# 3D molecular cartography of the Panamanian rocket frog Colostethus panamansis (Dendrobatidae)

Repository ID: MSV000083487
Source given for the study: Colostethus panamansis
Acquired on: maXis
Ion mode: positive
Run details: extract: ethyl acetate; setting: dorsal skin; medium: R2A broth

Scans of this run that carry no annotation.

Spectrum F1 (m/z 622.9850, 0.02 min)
540.006,100% 477.988,42% 558.015,33% 393.969,22% 475.994,20% 455.988,19% 413.977,13% 331.953,12% 415.972,12% 541.007,10% 351.959,9% 289.943,7% 457.985,6% 478.987,5% 269.938,5% 373.964,5% 353.955,5% 395.963,5%

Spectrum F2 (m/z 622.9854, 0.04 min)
540.005,100% 477.988,35% 558.016,33% 475.993,22% 393.970,20% 455.987,20% 415.973,14% 413.976,13% 541.010,13% 331.954,11% 351.962,7% 457.983,6% 289.940,6% 269.937,5% 395.965,5% 333.951,4%

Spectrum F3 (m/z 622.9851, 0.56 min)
540.006,100% 477.988,38% 558.016,31% 475.994,22% 393.969,20% 455.987,19% 541.009,14% 415.972,12% 413.978,11% 331.953,9% 289.942,7% 351.957,7% 457.986,6% 290.928,5% 291.936,5% 329.957,5%

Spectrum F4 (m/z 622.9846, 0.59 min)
540.004,100% 477.989,37% 558.015,30% 393.970,20% 475.992,19% 455.986,17% 413.975,14% 415.970,13% 541.010,12% 331.954,11% 351.959,9% 289.942,5% 478.992,5% 353.954,5% 373.962,5% 559.018,4% 457.985,4%

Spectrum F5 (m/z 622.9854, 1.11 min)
540.005,100% 477.988,41% 558.016,32% 393.969,24% 455.986,24% 475.994,22% 413.977,17% 331.953,14% 415.972,13% 541.012,11% 351.960,11% 289.943,7% 457.983,7% 125.993,6% 395.963,6% 373.966,5%

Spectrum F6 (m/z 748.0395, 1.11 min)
127.073,100% 622.031,30% 128.068,14% 424.052,8% 131.121,7% 677.997,7% 164.028,7% 685.983,6% 598.087,6% 507.876,5% 129.064,5% 452.759,5% 485.342,5% 678.974,5% 729.919,5% 687.937,5% 609.783,5% 657.979,5%

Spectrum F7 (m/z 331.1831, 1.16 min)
214.129,100% 118.087,88% 155.081,61% 215.125,14% 197.103,10% 119.090,7% 127.084,5% 185.957,5% 168.936,5% 118.122,4% 323.384,4% 156.085,4% 186.964,4% 311.094,4% 210.920,3% 275.943,3% 293.989,3% 196.179,3% 239.820,3% 264.985,3% 113.033,3% 254.919,3%

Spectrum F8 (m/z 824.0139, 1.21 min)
203.052,100% 644.011,28% 200.141,12% 645.003,6% 183.114,5% 204.053,5% 205.064,3%

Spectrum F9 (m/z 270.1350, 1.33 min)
211.106,100% 183.111,16% 210.124,16% 165.101,12% 212.109,12% 141.066,7% 110.072,5% 120.081,4% 253.128,3% 164.115,3% 236.101,2%

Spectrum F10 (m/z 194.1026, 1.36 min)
135.043,100% 107.048,51% 136.045,13% 176.980,13% 97.034,10% 132.961,10% 137.127,9% 98.096,8% 131.060,7% 173.071,7% 151.041,7% 118.942,7% 184.956,6% 147.004,6% 185.020,5% 175.152,5% 174.023,5%

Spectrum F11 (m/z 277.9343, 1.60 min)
262.935,100% 226.912,18% 244.922,17% 264.931,11% 244.956,10% 236.913,10% 208.903,9% 112.038,8% 205.014,8% 263.933,7% 177.864,6% 167.077,6% 193.013,6% 240.882,5% 235.967,5% 212.927,5% 244.891,5% 209.090,5% 213.035,5%

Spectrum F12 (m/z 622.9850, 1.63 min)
540.006,100% 477.990,35% 558.016,30% 393.970,27% 475.993,23% 455.986,18% 413.977,14% 415.971,13% 541.009,12% 331.954,10% 351.960,9% 457.984,8% 289.943,6% 290.927,6% 125.992,5% 287.946,5% 349.966,4%

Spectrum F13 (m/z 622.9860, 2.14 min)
540.008,100% 477.989,41% 558.014,37% 393.967,26% 475.992,23% 455.986,21% 415.971,16% 413.974,15% 331.952,15% 541.010,14% 351.956,11% 289.942,7% 457.983,7% 478.990,7% 329.957,6% 269.933,6% 353.954,6% 291.937,5% 559.014,5% 373.965,5% 349.959,4% 416.959,4%

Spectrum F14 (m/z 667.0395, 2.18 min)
622.028,100% 623.040,19% 540.006,12% 624.035,4% 477.990,3%

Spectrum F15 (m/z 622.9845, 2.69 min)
540.005,100% 477.989,41% 558.016,41% 475.993,25% 393.970,23% 455.986,20% 415.972,18% 413.976,17% 541.013,12% 331.954,11% 351.961,9% 289.943,8% 287.947,6% 559.018,6% 457.978,5% 478.982,5%

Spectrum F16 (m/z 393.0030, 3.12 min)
193.001,100% 174.991,67% 211.011,51% 156.981,33% 293.019,26% 275.005,22% 138.969,10% 194.000,10% 165.006,5% 112.969,5% 234.008,4% 157.989,4% 159.023,4% 183.023,4% 146.999,4% 174.044,3% 174.900,3% 245.001,3% 274.920,3% 154.863,3% 210.976,3% 204.008,3%

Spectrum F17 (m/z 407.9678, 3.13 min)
207.965,100% 193.002,55% 291.001,39% 189.956,33% 179.968,31% 190.966,28% 174.989,22% 227.008,19% 156.980,17% 307.975,15% 272.989,15% 208.971,14% 211.011,14% 208.992,11% 309.015,11% 225.985,10% 177.956,10% 261.976,9% 205.950,9% 144.953,8% 161.957,8% 163.003,8%

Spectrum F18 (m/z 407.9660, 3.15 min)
207.966,100% 179.973,38% 193.001,32% 291.002,29% 190.963,26% 189.957,26% 161.960,24% 208.970,18% 225.980,17% 174.990,16% 227.005,14% 162.970,12% 272.986,12% 159.941,12% 261.977,10% 307.983,9% 172.949,9% 151.975,9% 208.995,9% 172.977,8% 195.965,8% 205.964,7%

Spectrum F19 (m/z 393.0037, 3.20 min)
193.001,100% 174.991,46% 211.012,38% 156.980,27% 275.004,22% 293.016,21% 194.002,4% 165.006,3% 157.985,3% 212.014,2% 138.969,2% 276.008,2%

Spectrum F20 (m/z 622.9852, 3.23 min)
540.005,100% 477.989,39% 558.017,34% 393.971,27% 475.992,22% 455.988,20% 413.976,16% 415.973,15% 331.954,14% 541.010,12% 289.942,9% 351.958,8% 457.984,7% 353.955,6% 395.965,6% 269.934,5% 287.946,5% 559.019,5% 290.927,5% 309.951,5% 329.958,4% 478.991,4%

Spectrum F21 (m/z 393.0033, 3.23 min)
193.001,100% 174.990,43% 211.012,40% 156.980,32% 275.006,24% 293.018,20% 194.005,7% 138.969,3% 175.994,3% 256.998,2% 195.006,2%

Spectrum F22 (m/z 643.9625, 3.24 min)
277.312,100% 475.403,95% 357.946,78% 427.919,77% 389.941,70%

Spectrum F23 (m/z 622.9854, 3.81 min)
540.005,100% 477.990,38% 558.016,28% 455.986,20% 393.970,20% 475.993,19% 541.008,13% 415.973,13% 413.977,10% 331.953,10% 351.957,7% 289.945,6% 269.934,6% 287.948,5% 353.954,5% 457.982,5% 290.926,4% 391.973,4%

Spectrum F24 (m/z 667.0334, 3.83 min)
622.029,100% 623.031,12% 540.009,12% 558.013,5% 622.131,3% 313.964,3% 255.000,3% 477.979,3% 475.988,2% 282.845,2% 541.017,2% 414.972,2%

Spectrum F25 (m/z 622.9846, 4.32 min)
540.006,100% 477.990,43% 558.017,31% 475.993,24% 455.986,22% 393.970,20% 413.977,17% 415.971,13% 331.953,12% 541.011,12% 289.943,9% 351.958,8% 457.983,7% 290.928,6% 478.981,5% 269.934,5%

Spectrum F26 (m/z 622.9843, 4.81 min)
540.007,100% 477.989,36% 558.015,33% 475.993,23% 393.970,20% 455.990,17% 331.952,15% 413.976,13% 415.971,12% 541.009,12% 457.984,7% 351.961,7% 289.944,7% 353.954,6% 290.928,5% 333.946,5% 478.984,5% 373.964,5% 269.937,4% 349.966,4%

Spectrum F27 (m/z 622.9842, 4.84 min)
540.006,100% 477.989,41% 558.016,35% 393.970,23% 475.993,22% 455.989,21% 413.975,15% 541.008,14% 415.971,14% 331.953,13% 351.959,11% 289.945,7% 290.926,6% 457.979,6% 291.937,5% 287.950,5% 269.938,5% 395.964,5% 311.945,5% 353.955,4% 333.949,4% 125.992,4%

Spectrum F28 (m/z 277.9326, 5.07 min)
262.934,100% 244.925,48% 209.898,12% 208.901,10% 264.936,7% 97.028,7% 226.909,7% 261.938,7% 227.910,7% 213.085,6% 222.121,6% 276.060,6% 200.908,6% 160.016,6% 163.113,6% 240.886,6% 245.927,5%

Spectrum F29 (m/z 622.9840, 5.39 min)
540.007,100% 477.988,39% 558.017,36% 475.993,24% 393.969,23% 455.987,19% 541.010,15% 413.975,14% 415.971,12% 331.953,11% 351.958,8% 457.982,7% 269.934,6% 289.942,6% 416.963,5% 290.925,5% 478.986,5% 291.940,5%

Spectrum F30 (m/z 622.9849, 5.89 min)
540.005,100% 477.989,38% 558.015,36% 475.994,26% 455.987,22% 393.970,21% 415.973,16% 331.953,13% 413.975,13% 541.010,11% 289.943,8% 351.957,6% 457.981,6% 353.953,5% 287.948,5% 478.991,5% 373.961,5% 395.968,5%

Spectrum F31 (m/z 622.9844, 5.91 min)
540.005,100% 558.016,36% 477.990,32% 475.993,24% 393.970,22% 455.988,19% 413.975,16% 415.971,15% 541.010,12% 331.954,12% 351.961,7% 289.943,7% 353.956,6% 373.963,6% 395.967,5% 559.018,5%

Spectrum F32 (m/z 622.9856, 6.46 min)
540.005,100% 477.989,40% 558.016,33% 475.994,24% 455.987,23% 393.970,19% 413.975,15% 415.970,13% 541.006,11% 331.954,10% 289.945,7% 351.959,6% 559.017,5% 457.980,5% 373.961,5% 353.954,5% 478.988,5%

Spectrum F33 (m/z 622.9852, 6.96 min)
540.006,100% 477.988,37% 558.017,30% 475.992,20% 455.985,20% 393.970,19% 413.976,15% 541.008,13% 415.971,12% 331.952,11% 351.960,8% 289.942,8% 353.957,5% 457.981,5% 269.938,5% 478.988,4% 291.936,4% 559.025,4% 395.966,4% 287.944,4% 290.927,4%

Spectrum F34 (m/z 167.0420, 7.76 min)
151.024,100% 133.016,49% 152.029,28% 113.989,20% 120.082,17% 134.015,16% 103.043,16% 107.044,14% 124.100,12% 156.999,11% 116.007,11% 153.016,11%

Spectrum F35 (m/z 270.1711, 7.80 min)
211.143,100% 183.149,78% 212.146,15% 98.061,12% 253.162,11% 141.102,11% 166.122,9% 256.979,8% 184.150,8% 138.129,5% 226.149,5% 182.162,5% 258.976,5% 225.158,4% 169.077,4% 220.959,3% 168.106,3% 210.163,3% 124.075,3% 213.154,3% 254.165,3% 162.063,3%

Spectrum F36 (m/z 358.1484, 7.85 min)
243.113,100% 217.098,41% 244.114,25% 330.177,12% 227.119,9% 271.104,8% 225.100,8% 218.106,7% 199.089,6% 224.129,6% 132.039,5% 211.104,5% 172.037,4% 171.087,4% 226.108,4% 220.040,4% 318.943,4% 332.217,4% 331.184,4% 259.121,4% 170.100,3% 177.987,3%

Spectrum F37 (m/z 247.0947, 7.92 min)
183.112,100% 181.096,25% 138.093,16% 127.087,14% 227.035,14% 184.109,14% 138.052,13% 154.074,10% 125.073,10% 128.054,9% 164.960,9% 155.125,8% 118.952,8% 182.097,8% 202.968,8% 158.061,8% 112.020,7% 179.981,7% 176.025,7% 245.149,7% 151.089,7% 148.083,7%

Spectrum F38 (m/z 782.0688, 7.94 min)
144.080,100% 622.029,27% 145.084,11% 161.106,6% 623.031,4%

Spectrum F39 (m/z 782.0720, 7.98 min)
144.079,100% 622.030,23% 145.084,11% 161.102,10% 623.026,6% 157.083,5% 355.045,2% 158.096,2%

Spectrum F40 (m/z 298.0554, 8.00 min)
152.056,100% 153.040,12% 135.031,10% 153.058,9% 136.060,6% 110.034,4%

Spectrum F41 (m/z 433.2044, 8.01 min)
387.194,100% 388.184,64% 222.149,27% 249.154,19% 389.186,14% 260.095,9% 223.154,8% 267.170,6% 136.115,6% 325.077,6% 107.070,5% 131.067,5% 164.032,5% 250.150,5% 220.004,5% 103.120,5% 192.950,4% 139.071,4% 190.047,4% 102.052,4% 359.312,4% 239.143,4%

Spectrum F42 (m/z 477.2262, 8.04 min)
432.206,100% 294.169,32% 433.208,25% 191.108,18% 434.196,17% 414.189,13% 138.057,11% 339.222,10% 295.184,10% 276.156,8% 312.176,7% 313.197,7% 202.131,7% 303.895,7% 152.056,7% 295.159,7% 386.197,6% 435.382,6% 368.884,5% 110.073,5% 112.075,5% 100.071,5%

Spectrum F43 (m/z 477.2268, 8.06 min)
432.203,100% 433.209,27% 294.172,18% 386.193,9% 276.164,8% 219.099,8% 153.116,8% 191.100,7% 266.182,7% 414.190,7% 192.908,6% 255.132,6% 190.123,6% 295.181,6% 258.149,6% 388.189,5% 217.138,5% 434.211,5% 340.229,5% 238.123,5% 381.132,5% 415.176,5%

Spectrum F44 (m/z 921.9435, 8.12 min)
622.029,100% 495.904,56% 678.002,53% 350.135,47% 301.155,42% 714.140,41% 849.801,38% 717.646,37% 169.045,36% 888.443,36% 592.109,35% 229.050,35% 717.073,35% 623.567,34% 519.128,33% 586.049,33% 879.788,33% 444.063,32% 501.830,32% 237.089,32% 278.018,31% 601.999,30%

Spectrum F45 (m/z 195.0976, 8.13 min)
98.060,100% 99.064,13% 135.043,9% 107.050,7% 98.086,4% 165.102,4% 98.040,3% 137.068,3% 147.062,3% 176.916,3% 177.104,3% 149.986,3% 114.051,3% 193.094,3% 152.118,2% 109.067,2%

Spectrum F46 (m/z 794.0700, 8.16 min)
144.080,100% 173.107,69% 622.027,36% 145.084,14% 174.111,10% 623.032,4%

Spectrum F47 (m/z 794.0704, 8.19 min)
144.080,100% 173.107,63% 622.027,27% 145.083,12% 174.109,11% 623.030,4% 146.088,2%

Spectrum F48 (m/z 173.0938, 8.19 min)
144.080,100% 118.063,12% 145.084,11% 171.086,7% 143.072,7% 158.079,6% 114.049,5% 154.063,5% 134.994,4% 147.064,3% 103.050,3% 142.069,3% 117.068,3% 129.064,3%

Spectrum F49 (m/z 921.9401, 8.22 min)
622.027,100% 487.205,41% 311.140,35% 898.980,34% 300.158,33% 403.222,32% 284.108,31% 919.188,30% 675.978,29% 647.608,29% 265.056,28% 437.004,28% 834.122,27% 562.073,26% 565.958,26% 217.037,26% 555.487,26% 681.046,26% 550.998,25% 485.196,24% 303.106,24% 685.056,24%

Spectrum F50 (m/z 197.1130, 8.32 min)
154.073,100% 124.112,46% 169.134,30% 153.067,19% 155.075,14% 180.102,12% 141.139,11% 152.104,10% 100.076,9% 98.062,4% 112.026,4% 137.072,4% 134.098,3% 153.133,3% 128.036,3% 170.131,3% 125.076,3% 152.053,3% 151.120,3% 146.939,2% 136.110,2% 185.047,2%

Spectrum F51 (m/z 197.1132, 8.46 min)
154.074,100% 124.112,48% 98.060,32% 169.134,26% 141.139,23% 155.078,15% 153.066,10% 100.076,9% 125.115,7% 181.106,5% 180.099,4% 170.138,4% 152.111,4% 99.065,3% 113.071,3% 112.024,3% 109.088,3% 195.104,3% 142.143,3% 152.055,3% 99.090,3% 137.070,3%

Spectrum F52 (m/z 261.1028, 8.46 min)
120.081,100% 170.068,28% 187.122,26% 160.112,21% 170.095,15% 215.119,15% 121.083,14% 103.054,8% 152.053,6% 114.055,5% 197.111,4% 146.061,4% 188.125,4% 171.094,4% 233.130,4% 144.079,4% 216.123,4% 243.112,3% 161.116,3% 172.076,3% 168.078,3% 151.047,2%

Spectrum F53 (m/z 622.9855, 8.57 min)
540.006,100% 477.988,39% 558.017,29% 455.985,23% 475.994,22% 393.968,21% 413.976,14% 415.971,13% 331.953,11% 541.009,11% 351.961,10% 457.984,8% 289.941,6% 478.981,6% 269.935,5% 559.023,5% 329.958,5% 287.945,5% 395.968,5%

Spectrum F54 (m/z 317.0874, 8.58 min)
201.101,100% 225.102,60% 200.092,27% 193.044,24% 245.126,14% 299.100,12% 165.026,12% 154.072,11% 172.038,10% 173.068,9% 202.106,9% 158.058,8% 146.057,8% 172.101,8% 132.040,7% 226.100,7% 293.085,7% 111.044,6% 215.001,6% 289.115,5% 100.078,5% 173.120,5%

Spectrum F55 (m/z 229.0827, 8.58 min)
181.096,100% 125.071,22% 153.104,18% 227.155,16% 202.966,9% 181.926,8% 166.941,8% 156.088,7% 191.993,7% 195.142,7% 182.100,7% 125.045,7% 126.073,6% 219.978,6% 223.012,5% 211.128,5% 158.016,5% 183.099,5% 195.937,5% 145.094,5% 181.951,5% 128.071,5%

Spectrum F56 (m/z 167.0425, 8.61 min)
151.026,100% 133.013,28% 120.078,22% 130.069,20% 150.042,15% 152.028,15% 149.132,15% 107.063,14% 139.131,12%

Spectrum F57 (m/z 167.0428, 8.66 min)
151.024,100% 133.015,25% 134.019,21% 152.026,20% 149.047,19% 137.111,19% 139.025,17% 149.098,17% 122.023,14% 161.936,14% 135.988,14% 105.034,12% 115.002,12% 155.028,11%

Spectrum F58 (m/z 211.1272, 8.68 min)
154.074,100% 138.127,47% 183.146,46% 155.157,29% 110.062,13% 194.116,12% 166.126,12% 114.087,12% 139.128,11% 184.159,7% 162.896,7% 182.145,7% 204.945,7% 202.972,7% 108.025,7% 111.065,7% 193.097,6% 146.938,6% 114.053,6% 172.000,6% 115.091,6% 165.082,6%

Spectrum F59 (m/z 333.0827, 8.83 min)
217.097,100% 241.096,90% 261.124,57% 184.073,27% 216.088,25% 208.076,23% 210.089,22% 158.059,21% 132.046,19% 315.098,18% 223.085,15% 199.087,15% 287.104,13% 262.129,13% 253.097,11% 185.078,11% 302.909,11% 224.092,10% 305.120,10% 156.065,10% 154.063,9% 209.078,9%

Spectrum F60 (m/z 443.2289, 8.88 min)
233.124,100% 251.134,46% 211.143,31% 234.131,17% 307.106,9% 212.153,8% 159.053,8% 231.996,8% 280.157,8% 253.054,7% 233.098,7% 139.108,7% 239.139,7% 243.062,6% 180.030,6% 239.948,6% 231.054,6% 383.284,6% 441.240,6% 206.882,6% 231.020,6% 210.014,6%

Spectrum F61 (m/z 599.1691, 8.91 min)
321.131,100% 301.073,28% 322.133,14% 323.146,5% 323.062,5% 279.089,4% 302.069,4% 371.068,3% 319.086,2% 321.245,2%

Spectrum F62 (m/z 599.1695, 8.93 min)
321.129,100% 301.072,38% 322.135,16% 371.072,9% 323.149,9% 319.111,6% 389.039,6% 302.069,6% 319.189,6% 179.024,5% 354.150,5% 456.778,5% 279.091,5% 426.031,5% 301.130,5% 335.050,5% 266.978,4% 118.086,4% 335.073,4% 283.039,4% 395.196,4% 132.097,4%

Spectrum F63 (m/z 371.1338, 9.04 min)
241.100,100% 353.149,41% 297.088,22% 242.102,22% 323.140,17% 243.088,11% 153.054,10% 196.096,8% 269.096,8% 352.196,8% 243.112,8% 114.037,7% 241.020,7% 156.106,6% 354.146,6% 224.067,6% 285.060,5% 112.043,5% 125.071,5% 130.067,5% 159.874,5% 252.086,5%
